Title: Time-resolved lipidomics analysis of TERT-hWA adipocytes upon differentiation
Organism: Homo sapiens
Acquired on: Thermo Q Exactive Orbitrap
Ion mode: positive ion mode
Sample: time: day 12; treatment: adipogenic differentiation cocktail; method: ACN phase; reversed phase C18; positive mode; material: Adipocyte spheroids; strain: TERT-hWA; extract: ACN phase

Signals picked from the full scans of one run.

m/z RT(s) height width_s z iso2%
745.5971 855 3.7e4 11 - -
406.3295 855 3.5e4 59 - -
489.8768 858 4.2e4 13 - -
295.9427 858 3.6e4 45 - -
352.2336 860 4.8e4 202 - -
327.3819 860 4.2e4 35 - -
480.1584 860 3.4e4 16 - -
488.9562 863 3.6e4 11 - -
702.4133 866 4.8e4 37 - -
283.1756 866 4.5e4 21 - -
536.8033 866 4.1e4 45 - -
582.8634 866 3.8e4 32 - -
300.1137 866 3.5e4 35 - -
390.2494 866 3.4e4 16 - -
278.2693 868 4.9e4 459 - -
326.2688 868 4.0e4 72 - -
322.2955 868 3.7e4 35 - -
431.2386 871 5.0e4 152 - -
383.1688 871 4.4e4 24 - -
277.1778 871 3.6e4 35 - -
338.2691 874 4.0e4 45 - -
898.7964 874 3.5e4 24 - -
429.3195 882 4.5e4 19 - -
261.1312 882 4.2e4 77 - -
604.8674 882 3.9e4 16 - -
327.3819 882 3.8e4 16 - -
302.2328 884 4.2e4 16 - -
300.2538 887 4.4e4 148 - -
803.5441 887 3.9e4 43 - -
479.3942 889 3.5e4 19 - -
344.0350 892 4.0e4 98 - -
271.2271 892 3.7e4 72 - -
421.8889 895 4.3e4 16 - -
346.0321 895 4.0e4 98 - -
384.3475 897 3.9e4 115 - -
800.3054 900 8.8e4 13 - -
321.2057 900 3.7e4 40 - -
645.5435 903 8.4e4 35 - -
694.7191 903 6.0e4 19 - -
468.8908 903 4.9e4 241 - -
